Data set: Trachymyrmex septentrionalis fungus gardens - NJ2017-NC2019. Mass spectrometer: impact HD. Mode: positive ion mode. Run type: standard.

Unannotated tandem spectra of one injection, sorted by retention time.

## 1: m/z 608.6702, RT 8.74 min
Peak m/z | rel_int
282.3011 | 69
284.9951 | 75
296.3186 | 2369
297.3210 | 481
300.3127 | 249
301.3145 | 84
324.3514 | 147
338.3692 | 106
352.3840 | 2162
353.3884 | 637
354.3928 | 54
355.0601 | 162
356.3784 | 294
357.3828 | 56
590.6588 | 709
591.6627 | 330
606.6848 | 119
608.6696 | 10000

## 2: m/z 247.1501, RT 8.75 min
Peak m/z | rel_int
107.0276 | 413
124.0575 | 10000
125.0622 | 583
148.0608 | 2905
165.0885 | 1188
174.0831 | 212

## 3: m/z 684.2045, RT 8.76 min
Peak m/z | rel_int
73.0095 | 1213
147.0403 | 570
149.0205 | 1449
167.0320 | 2625
207.0122 | 452
221.0662 | 1772
223.0456 | 334
225.0241 | 3523
226.0259 | 967
227.0243 | 375
239.0778 | 4062
240.0809 | 1003
266.9844 | 371
281.0372 | 845
284.9967 | 2607
295.0898 | 570
299.0493 | 2290
300.0520 | 375
301.0450 | 618
341.0055 | 2029
342.0057 | 1486
342.9958 | 691
344.9673 | 375
355.0595 | 4854
356.0595 | 1702
357.0571 | 952
359.0193 | 10000
360.0193 | 2379
361.0177 | 1606
362.0114 | 368
418.9901 | 658
429.0810 | 6416
430.0854 | 1290
431.0827 | 1356
475.0013 | 566
684.2023 | 360

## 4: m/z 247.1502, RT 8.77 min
Peak m/z | rel_int
83.0246 | 550
107.0303 | 652
124.0574 | 10000
125.0596 | 1036
148.0611 | 2690
149.0687 | 350
165.0890 | 958

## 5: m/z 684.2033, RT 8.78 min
Peak m/z | rel_int
73.0098 | 438
147.0387 | 589
149.0180 | 2228
167.0322 | 2053
207.0142 | 522
221.0651 | 1628
222.0673 | 451
223.0442 | 724
225.0233 | 2321
226.0261 | 479
239.0776 | 4358
240.0787 | 573
266.9862 | 451
281.0384 | 573
284.9962 | 1989
285.9969 | 627
295.0912 | 518
299.0478 | 3030
300.0533 | 599
341.0086 | 3000
342.0096 | 737
343.0027 | 750
355.0602 | 5293
356.0597 | 2128
357.0583 | 1310
359.0193 | 10000
360.0197 | 2299
361.0157 | 2163
373.0691 | 415
400.9734 | 682
415.0337 | 438
418.9895 | 1300
429.0824 | 5801
430.0830 | 2983
431.0842 | 1548
475.0018 | 444

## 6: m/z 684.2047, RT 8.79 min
Peak m/z | rel_int
73.0087 | 790
147.0409 | 510
149.0187 | 1902
167.0314 | 2102
168.0313 | 555
169.0303 | 415
207.0138 | 533
221.0660 | 1334
223.0471 | 589
225.0243 | 3708
226.0268 | 695
239.0781 | 4658
240.0771 | 908
281.0347 | 596
284.9962 | 2388
285.9967 | 525
295.0895 | 434
299.0477 | 3027
300.0501 | 498
313.1018 | 449
341.0067 | 2708
342.0074 | 1047
342.9996 | 591
355.0597 | 5264
356.0622 | 1796
357.0587 | 972
359.0190 | 10000
360.0207 | 2996
361.0186 | 1835
400.9749 | 609
418.9887 | 999
429.0832 | 5327
430.0819 | 2230
431.0835 | 1637
432.0820 | 540
474.9995 | 601

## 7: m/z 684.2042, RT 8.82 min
Peak m/z | rel_int
73.0084 | 1112
91.0226 | 710
147.0393 | 1097
149.0182 | 1887
167.0313 | 2081
207.0126 | 758
221.0670 | 1360
222.0670 | 363
223.0476 | 681
225.0249 | 2888
226.0252 | 433
239.0782 | 4216
240.0788 | 822
241.0768 | 613
266.9835 | 428
281.0363 | 1057
284.9970 | 2028
285.9955 | 618
295.0902 | 645
299.0493 | 2849
300.0490 | 566
341.0082 | 2372
342.0033 | 801
343.0005 | 552
355.0589 | 4653
356.0584 | 1971
357.0575 | 1254
359.0186 | 10000
360.0183 | 3013
361.0186 | 1643
362.0146 | 430
400.9770 | 602
418.9883 | 1399
429.0808 | 5293
430.0837 | 2396
431.0812 | 1395

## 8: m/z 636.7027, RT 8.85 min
Peak m/z | rel_int
90.9412 | 91
158.9418 | 112
296.3139 | 120
310.3383 | 123
324.3514 | 1799
325.3500 | 211
328.3389 | 119
338.3629 | 224
352.3861 | 1389
353.3899 | 474
356.3822 | 200
380.4159 | 319
618.6879 | 443
619.6908 | 348
633.4543 | 168
634.6251 | 173
635.1588 | 159
636.7018 | 10000

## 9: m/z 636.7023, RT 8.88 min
Peak m/z | rel_int
162.9730 | 141
193.0649 | 96
226.9338 | 98
296.3178 | 94
324.3492 | 1659
325.3546 | 695
338.3672 | 160
352.3855 | 1676
353.3891 | 492
354.3943 | 90
356.3829 | 135
357.3832 | 105
380.4184 | 247
381.4198 | 142
618.6894 | 589
619.6929 | 161
620.6935 | 135
633.1436 | 130
634.1447 | 134
634.4097 | 92
634.6868 | 100
636.7017 | 10000

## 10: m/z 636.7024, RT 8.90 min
Peak m/z | rel_int
158.9391 | 143
324.3521 | 2238
325.3555 | 413
328.3499 | 200
338.3647 | 194
352.3857 | 1862
353.3879 | 440
354.3931 | 113
356.3782 | 265
380.4189 | 139
618.6891 | 465
619.7065 | 306
633.4421 | 132
634.4384 | 145
636.7029 | 10000

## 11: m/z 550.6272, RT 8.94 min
Peak m/z | rel_int
196.9697 | 294
237.0851 | 388
296.3171 | 458
298.3344 | 323
550.6292 | 10000

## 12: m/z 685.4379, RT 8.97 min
Peak m/z | rel_int
158.9375 | 711
225.0262 | 757
226.9284 | 494
359.0172 | 448
429.0766 | 955
430.0851 | 435
682.5794 | 500
683.6349 | 520
685.4358 | 10000

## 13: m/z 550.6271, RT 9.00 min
Peak m/z | rel_int
235.1100 | 298
267.1042 | 308
284.9921 | 251
296.3189 | 518
298.3312 | 406
299.0456 | 224
550.6266 | 10000

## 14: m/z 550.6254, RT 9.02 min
Peak m/z | rel_int
155.9896 | 294
296.3188 | 553
298.3270 | 536
311.1341 | 328
381.2844 | 294
550.6276 | 10000

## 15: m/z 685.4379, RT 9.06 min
Peak m/z | rel_int
685.4366 | 10000

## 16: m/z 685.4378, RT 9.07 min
Peak m/z | rel_int
196.9736 | 453
355.0586 | 534
359.0182 | 553
683.4289 | 528
685.4406 | 10000

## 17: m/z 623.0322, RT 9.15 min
Peak m/z | rel_int
269.9229 | 460
289.9294 | 373
331.9432 | 809
351.9500 | 618
353.9474 | 467
373.9549 | 391
393.9640 | 1558
413.9696 | 913
415.9668 | 1019
455.9843 | 1689
457.9814 | 497
475.9890 | 1724
477.9861 | 3379
540.0042 | 8299
541.0035 | 901
558.0164 | 2759
620.7067 | 2732
623.0319 | 10000

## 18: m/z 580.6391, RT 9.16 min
Peak m/z | rel_int
107.9351 | 65
184.8655 | 89
216.9056 | 82
268.2843 | 599
269.2896 | 134
282.3048 | 120
296.3192 | 2025
297.3204 | 452
300.3132 | 247
310.3308 | 141
324.3498 | 1663
325.3565 | 388
326.3576 | 80
328.3470 | 123
338.3681 | 76
352.3847 | 684
353.3921 | 220
562.6230 | 859
563.6262 | 269
564.6438 | 71
578.5606 | 60
578.6587 | 1209
580.6376 | 10000

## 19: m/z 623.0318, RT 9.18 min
Peak m/z | rel_int
329.9468 | 424
331.9431 | 1032
351.9505 | 930
393.9634 | 1953
395.9607 | 379
413.9703 | 898
415.9658 | 1080
455.9825 | 1621
457.9783 | 437
475.9905 | 1901
477.9851 | 3271
540.0040 | 7980
541.0078 | 1014
558.0153 | 2953
620.7080 | 1672
623.0326 | 10000

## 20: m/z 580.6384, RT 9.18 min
Peak m/z | rel_int
80.9132 | 79
184.8700 | 115
196.9760 | 73
216.9061 | 69
268.2851 | 786
269.2885 | 195
272.2787 | 104
296.3179 | 1779
297.3208 | 388
298.3257 | 68
300.3153 | 339
310.3361 | 152
324.3516 | 1771
325.3535 | 525
329.3543 | 71
352.3832 | 639
353.3881 | 171
356.3808 | 174
562.6280 | 770
563.6259 | 446
564.6357 | 76
578.5655 | 73
578.6575 | 1041
580.6382 | 10000

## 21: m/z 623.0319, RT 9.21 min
Peak m/z | rel_int
289.9318 | 490
329.9437 | 419
331.9428 | 844
351.9509 | 625
353.9461 | 341
393.9627 | 1564
413.9713 | 1028
415.9660 | 999
455.9817 | 1552
457.9771 | 450
475.9890 | 1726
477.9847 | 3108
540.0039 | 8314
541.0059 | 896
558.0134 | 2452
620.7058 | 1171
623.0316 | 10000

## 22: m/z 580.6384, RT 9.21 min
Peak m/z | rel_int
80.9113 | 91
82.9083 | 88
107.9345 | 123
252.8580 | 94
268.2835 | 862
272.2789 | 140
282.2989 | 95
296.3180 | 1759
297.3216 | 363
300.3133 | 262
310.3337 | 95
311.2851 | 75
324.3502 | 1898
325.3552 | 431
326.3595 | 79
328.3433 | 81
329.3523 | 79
352.3857 | 783
353.3869 | 255
371.1546 | 76
562.6235 | 635
563.6279 | 336
564.6524 | 80
578.6566 | 782
580.6381 | 10000

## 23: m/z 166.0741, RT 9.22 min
Peak m/z | rel_int
83.0246 | 1498
107.0284 | 1172
120.0510 | 316
123.0597 | 433
124.0576 | 10000
125.0539 | 1685
148.0577 | 540
166.0736 | 326

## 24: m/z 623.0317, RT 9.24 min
Peak m/z | rel_int
125.9625 | 348
269.9226 | 560
289.9281 | 698
291.9259 | 358
329.9474 | 409
331.9413 | 1061
333.9396 | 421
351.9511 | 787
353.9473 | 541
373.9542 | 352
393.9629 | 2098
395.9621 | 396
413.9693 | 1516
415.9661 | 1152
455.9839 | 1807
457.9790 | 736
475.9895 | 1864
477.9851 | 3349
478.9840 | 347
540.0040 | 8445
541.0056 | 1068
558.0153 | 2504
620.7057 | 932
623.0320 | 10000

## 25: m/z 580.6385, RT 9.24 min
Peak m/z | rel_int
158.9385 | 199
184.8667 | 234
185.8672 | 96
226.9332 | 355
252.8634 | 173
268.2859 | 660
269.2907 | 163
272.2845 | 145
282.3013 | 159
284.8017 | 98
296.3195 | 2072
297.3221 | 588
300.3114 | 111
324.3512 | 1648
325.3572 | 493
326.3652 | 156
328.3419 | 164
352.3838 | 738
353.3881 | 333
562.6265 | 767
563.6216 | 189
578.6570 | 764
580.6377 | 10000

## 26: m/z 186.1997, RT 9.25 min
Peak m/z | rel_int
72.0435 | 540
74.0594 | 1414
186.1995 | 10000

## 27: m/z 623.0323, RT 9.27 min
Peak m/z | rel_int
125.9623 | 428
269.9213 | 371
289.9288 | 692
291.9251 | 426
331.9423 | 1106
351.9501 | 704
373.9550 | 366
393.9632 | 1754
395.9581 | 481
413.9702 | 1022
415.9639 | 885
455.9833 | 1694
457.9779 | 408
475.9895 | 1892
477.9855 | 3597
478.9823 | 369
540.0047 | 8638
541.0064 | 863
558.0144 | 2530
559.0175 | 468
620.7084 | 676
623.0323 | 10000

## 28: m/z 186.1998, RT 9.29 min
Peak m/z | rel_int
74.0597 | 1306
148.0607 | 864
148.9360 | 525
186.1986 | 10000

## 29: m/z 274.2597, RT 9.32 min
Peak m/z | rel_int
88.0404 | 1415
106.0523 | 1050
124.0584 | 531
212.2180 | 513
230.1255 | 519
254.2387 | 895
255.2330 | 507
256.2467 | 1803
274.2592 | 10000

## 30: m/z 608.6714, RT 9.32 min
Peak m/z | rel_int
80.9116 | 638
140.8756 | 311
149.0207 | 423
149.0392 | 311
158.9385 | 287
198.8426 | 323
200.8386 | 267
200.9330 | 455
216.9014 | 662
218.8987 | 291
221.0645 | 566
226.9370 | 283
239.0769 | 275
242.8244 | 271
254.8024 | 327
256.8069 | 479
284.9951 | 371
296.3188 | 1831
297.3207 | 694
300.3077 | 287
352.3843 | 1516
353.3916 | 327
355.0607 | 1372
356.0595 | 1033
418.9874 | 295
590.6567 | 622
591.7065 | 275
606.6595 | 295
608.6703 | 10000
